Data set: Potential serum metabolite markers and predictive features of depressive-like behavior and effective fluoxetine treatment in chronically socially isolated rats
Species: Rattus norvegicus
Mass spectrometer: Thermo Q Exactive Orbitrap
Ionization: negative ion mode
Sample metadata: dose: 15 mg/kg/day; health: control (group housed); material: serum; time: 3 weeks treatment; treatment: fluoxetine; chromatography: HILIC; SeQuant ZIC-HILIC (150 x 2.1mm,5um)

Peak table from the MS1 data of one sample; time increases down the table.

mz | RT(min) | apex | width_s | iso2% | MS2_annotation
571.2888 | 8.20 | 2.4e6 | 10 | 6 | LPI 16:0, C25H49O12P [M-H]-
87.0094 | 8.20 | 1.9e6 | 23 | - |
215.0334 | 8.20 | 7.5e5 | 17 | 30 |
854.5921 | 8.31 | 1.5e6 | 14 | 19 | PC 38:4, C46H84NO8P [M+HCOO]-
286.1043 | 8.31 | 1.2e6 | 14 | - |
850.5608 | 8.31 | 5.7e5 | 17 | - |
826.5610 | 8.37 | 3.3e6 | 10 | - |
802.5617 | 8.42 | 8.7e6 | 10 | 25 | PC 34:2, C42H80NO8P [M+HCOO]-
194.1040 | 8.42 | 5.1e6 | 13 | - |
174.0997 | 8.42 | 2.0e6 | 10 | - |
830.5920 | 8.42 | 1.9e6 | 13 | 17 | PC 36:2, C44H84NO8P [M+HCOO]-
165.0759 | 8.42 | 1.3e6 | 10 | - |
313.0563 | 8.48 | 6.6e5 | 13 | - |
818.5556 | 8.53 | 1.7e6 | 13 | 14 |
778.5607 | 8.53 | 8.2e5 | 13 | 13 |
155.0109 | 8.59 | 2.8e6 | 13 | 2 |
111.0213 | 8.59 | 1.6e6 | 13 | - |
133.0154 | 8.59 | 9.8e5 | 10 | - |
71.0139 | 8.59 | 5.8e5 | 46 | - |
157.0377 | 8.64 | 7.9e7 | 13 | 1 |
135.0311 | 8.64 | 1.4e7 | 26 | 1 |
114.0322 | 8.64 | 8.0e6 | 13 | - |
130.0885 | 8.64 | 3.2e6 | 10 | - |
97.0052 | 8.64 | 2.0e6 | 13 | - |
149.0465 | 8.64 | 1.9e6 | 26 | 1 |
61.9882 | 8.64 | 1.8e6 | 20 | - |
145.0153 | 8.64 | 1.7e6 | 20 | - |
105.0204 | 8.64 | 1.1e6 | 23 | - |
175.0255 | 8.64 | 9.7e5 | 20 | - |
242.0520 | 8.64 | 8.7e5 | 20 | - |
75.0089 | 8.64 | 5.6e5 | 50 | - |
89.0250 | 8.69 | 5.7e7 | 23 | - |
147.0310 | 8.69 | 9.5e5 | 26 | 1 |
133.0154 | 8.69 | 8.8e5 | 17 | - |
103.0411 | 8.69 | 6.6e5 | 43 | - |
272.0889 | 8.75 | 3.2e7 | 13 | - | C10H14N3O6-
226.0838 | 8.75 | 1.5e7 | 13 | - |
269.0876 | 8.75 | 6.9e5 | 39 | - |
112.9870 | 8.75 | 6.1e5 | 39 | - |
130.0885 | 8.80 | 2.0e6 | 13 | - |
167.0220 | 8.92 | 4.5e7 | 10 | - |
201.1251 | 8.92 | 1.6e6 | 10 | - |
203.0833 | 8.97 | 4.3e7 | 13 | - |
747.5662 | 8.97 | 7.9e6 | 13 | 10 |
256.0940 | 8.97 | 5.0e6 | 10 | - |
302.0992 | 8.97 | 2.4e6 | 10 | - |
516.2671 | 8.97 | 2.2e6 | 10 | - |
383.1459 | 8.97 | 1.9e6 | 13 | - |
249.0880 | 8.97 | 1.2e6 | 13 | - |
745.5504 | 8.97 | 1.0e6 | 13 | - | C39H77N2O6P [M+HCOO]-
300.0393 | 8.97 | 5.8e5 | 13 | - |
224.0239 | 9.03 | 4.8e6 | 13 | - |
90.0283 | 9.03 | 1.8e6 | 46 | - |
124.0085 | 9.03 | 1.1e6 | 13 | - |
170.9978 | 9.03 | 6.3e5 | 13 | - |
612.3312 | 9.08 | 2.9e6 | 13 | - |
614.3469 | 9.08 | 2.0e6 | 13 | - |
616.3629 | 9.08 | 6.3e5 | 13 | - |
588.3314 | 9.14 | 3.4e7 | 13 | 6 | LPC 20:4, C28H50NO7P [M+HCOO]-
568.3627 | 9.14 | 3.2e7 | 13 | 6 | LPC 18:0, C26H54NO7P [M+HCOO]-
566.3470 | 9.14 | 1.0e7 | 17 | - |
181.0726 | 9.14 | 2.3e6 | 10 | - |
63.1534 | 9.14 | 1.7e6 | 10 | - |
508.3403 | 9.14 | 1.2e6 | 13 | - |
582.3779 | 9.14 | 9.6e5 | 13 | - | LPC 19:0, C27H56NO7P [M+HCOO]-
578.3017 | 9.14 | 8.1e5 | 26 | 25 |
594.3776 | 9.14 | 7.7e5 | 13 | - |
564.3312 | 9.19 | 2.4e7 | 13 | - | LPC 18:2, C26H50NO7P [M+HCOO]-
554.3463 | 9.19 | 4.5e6 | 13 | 6 |
540.3312 | 9.25 | 6.3e7 | 13 | 5 | LPC 16:0, C24H50NO7P [M+HCOO]-
480.3096 | 9.25 | 5.2e6 | 16 | 4 |
60.0387 | 9.25 | 3.3e6 | 10 | - |
538.3148 | 9.25 | 2.4e6 | 16 | - |
558.3332 | 9.25 | 1.9e6 | 23 | 31 |
148.0449 | 9.25 | 1.6e6 | 13 | - |
91.0043 | 9.25 | 1.3e6 | 26 | - |
504.3096 | 9.25 | 1.2e6 | 16 | - |
556.3178 | 9.25 | 9.3e5 | 20 | 24 |
584.3569 | 9.25 | 7.5e5 | 13 | - |
544.3176 | 9.25 | 7.4e5 | 16 | 28 |
530.3021 | 9.30 | 3.1e7 | 13 | 31 |
554.3019 | 9.30 | 5.4e6 | 16 | 29 |
526.3149 | 9.30 | 3.6e6 | 13 | - |
528.2859 | 9.30 | 2.3e6 | 13 | - |
466.2937 | 9.30 | 5.5e5 | 13 | - |
197.8086 | 9.36 | 1.5e7 | 29 | - |
195.8115 | 9.36 | 1.2e7 | 29 | - |
516.2859 | 9.36 | 3.5e6 | 13 | - |
502.2703 | 9.36 | 2.4e6 | 10 | - | C22H46NO7P [M+Cl]-
512.2989 | 9.36 | 1.1e6 | 13 | - | LPC 14:0, C22H46NO7P [M+HCOO]-
518.2823 | 9.36 | 1.1e6 | 13 | - |
710.3661 | 9.36 | 6.8e5 | 13 | 36 |
193.8162 | 9.36 | 6.7e5 | 29 | - |
160.8430 | 9.41 | 1.5e7 | 13 | - |
217.0481 | 9.41 | 2.0e6 | 13 | - |
219.0456 | 9.41 | 6.8e5 | 10 | - |
497.0755 | 9.46 | 1.0e6 | 22 | - |
248.0341 | 9.46 | 7.8e5 | 22 | - |
89.0250 | 9.52 | 5.3e7 | 16 | - |
71.0139 | 9.52 | 3.9e6 | 13 | - |
215.0195 | 9.52 | 1.5e6 | 19 | - |
215.0505 | 9.52 | 6.3e5 | 26 | - |
214.9506 | 9.52 | 6.1e5 | 22 | - |
215.0335 | 9.57 | 5.2e8 | 19 | 33 |
225.0619 | 9.57 | 4.3e7 | 13 | 1 |
179.0569 | 9.57 | 3.3e7 | 13 | 1 |
395.0959 | 9.57 | 4.0e6 | 16 | 32 |
161.0465 | 9.57 | 3.9e6 | 16 | - |
113.0258 | 9.57 | 3.7e6 | 16 | - |
119.0362 | 9.57 | 3.7e6 | 13 | - |
101.0254 | 9.57 | 2.5e6 | 16 | - |
143.0360 | 9.57 | 2.0e6 | 13 | - |
217.0193 | 9.57 | 1.3e6 | 16 | - |
217.0215 | 9.57 | 1.3e6 | 16 | - |
269.0877 | 9.57 | 1.2e6 | 13 | - |
131.0361 | 9.57 | 8.4e5 | 13 | - |
199.8057 | 9.62 | 7.5e6 | 29 | 19 |
87.0093 | 9.62 | 2.3e6 | 49 | - |
91.0043 | 9.62 | 1.4e6 | 29 | - |
116.0730 | 9.62 | 1.1e6 | 13 | - |
160.8430 | 9.68 | 2.3e7 | 16 | 95 |
164.8369 | 9.68 | 6.8e6 | 29 | 11 |
135.0311 | 9.68 | 3.5e6 | 13 | - |
259.1295 | 9.68 | 3.4e6 | 13 | - |
90.0284 | 9.68 | 1.7e6 | 16 | - |
158.8476 | 9.68 | 1.3e6 | 29 | - |
152.0494 | 9.68 | 1.3e6 | 10 | - |
133.0154 | 9.68 | 7.7e5 | 13 | - |
92.9287 | 9.68 | 7.6e5 | 35 | - |
130.0885 | 9.68 | 7.4e5 | 26 | - |
94.9259 | 9.68 | 6.8e5 | 16 | - |
192.0805 | 9.73 | 1.7e6 | 10 | - |
525.0341 | 9.73 | 1.4e6 | 13 | - |
255.8221 | 9.73 | 5.8e5 | 20 | - |
257.8194 | 9.73 | 5.6e5 | 16 | - |
262.0134 | 9.78 | 1.6e6 | 19 | - |
80.9752 | 9.78 | 9.9e5 | 19 | - |
87.0094 | 9.89 | 1.4e6 | 13 | - |
329.4827 | 9.89 | 7.9e5 | 20 | - |
330.4814 | 9.89 | 5.6e5 | 20 | - |
160.8431 | 9.95 | 1.8e7 | 16 | - |
140.9771 | 9.95 | 3.6e6 | 20 | - |
142.9740 | 9.95 | 3.5e6 | 20 | - |
195.9768 | 9.95 | 3.5e6 | 20 | - |
193.9797 | 9.95 | 2.7e6 | 20 | - |
72.9433 | 9.95 | 2.5e6 | 20 | - |
87.9732 | 9.95 | 2.0e6 | 13 | - |
197.9738 | 9.95 | 1.7e6 | 20 | - |
89.9703 | 9.95 | 1.3e6 | 20 | - |
144.9711 | 9.95 | 1.1e6 | 20 | - |
248.9795 | 9.95 | 9.5e5 | 20 | - |
123.9505 | 9.95 | 7.0e5 | 20 | - |
328.4843 | 9.95 | 6.9e5 | 20 | - |
462.9891 | 9.95 | 6.9e5 | 20 | 66 |
125.9476 | 9.95 | 6.8e5 | 20 | - |
356.9827 | 9.95 | 6.5e5 | 20 | - |
82.9723 | 9.95 | 5.9e5 | 23 | - |
355.9845 | 9.95 | 5.8e5 | 16 | - |
250.9764 | 9.95 | 5.7e5 | 20 | - |
178.0648 | 10.00 | 2.3e6 | 10 | - |
134.8959 | 10.00 | 1.8e6 | 13 | - |
80.9752 | 10.00 | 1.5e6 | 23 | - |
82.9545 | 10.00 | 7.9e5 | 13 | - |
152.0494 | 10.05 | 5.7e6 | 10 | - |
218.0335 | 10.05 | 4.7e6 | 16 | - |
154.0465 | 10.05 | 1.9e6 | 10 | - |
215.0251 | 10.05 | 1.4e6 | 16 | - |
215.0227 | 10.05 | 1.4e6 | 16 | - |
395.0959 | 10.05 | 7.5e5 | 13 | - |
217.0216 | 10.05 | 5.5e5 | 22 | - |
225.0620 | 10.11 | 2.2e8 | 10 | 2 |
179.0569 | 10.11 | 1.6e8 | 10 | 1 |
71.0139 | 10.11 | 1.9e7 | 13 | - |
161.0465 | 10.11 | 1.8e7 | 13 | - |
119.0362 | 10.11 | 1.8e7 | 10 | - |
360.1300 | 10.11 | 1.1e7 | 13 | - |
180.0673 | 10.11 | 1.1e7 | 9 | - |
143.0360 | 10.11 | 1.0e7 | 10 | - |
131.0361 | 10.11 | 3.8e6 | 10 | - |
162.0781 | 10.11 | 3.1e6 | 13 | - |
359.1192 | 10.11 | 2.6e6 | 10 | - |
85.0299 | 10.11 | 1.9e6 | 13 | - |
190.0945 | 10.11 | 1.2e6 | 9 | - |
182.0466 | 10.11 | 9.8e5 | 10 | - |
95.0146 | 10.11 | 9.1e5 | 10 | - |
125.0255 | 10.11 | 7.2e5 | 16 | - |
89.0220 | 10.11 | 6.6e5 | 16 | - |
270.0109 | 10.11 | 5.7e5 | 13 | - |
89.0250 | 10.16 | 8.6e7 | 19 | 1 |
113.0257 | 10.16 | 1.8e7 | 13 | - |
101.0254 | 10.16 | 1.2e7 | 13 | - |
269.0875 | 10.16 | 5.7e6 | 13 | - | C9H17O9-
87.0093 | 10.16 | 4.6e6 | 13 | 4 |
149.0464 | 10.16 | 3.5e6 | 19 | 1 |
165.0412 | 10.16 | 8.5e5 | 16 | - |
92.0351 | 10.16 | 5.8e5 | 88 | - |
91.0043 | 10.21 | 1.8e6 | 26 | - |
275.0537 | 10.21 | 1.0e6 | 10 | - |
242.0520 | 10.21 | 7.2e5 | 19 | - |
129.0570 | 10.21 | 5.6e5 | 48 | - |
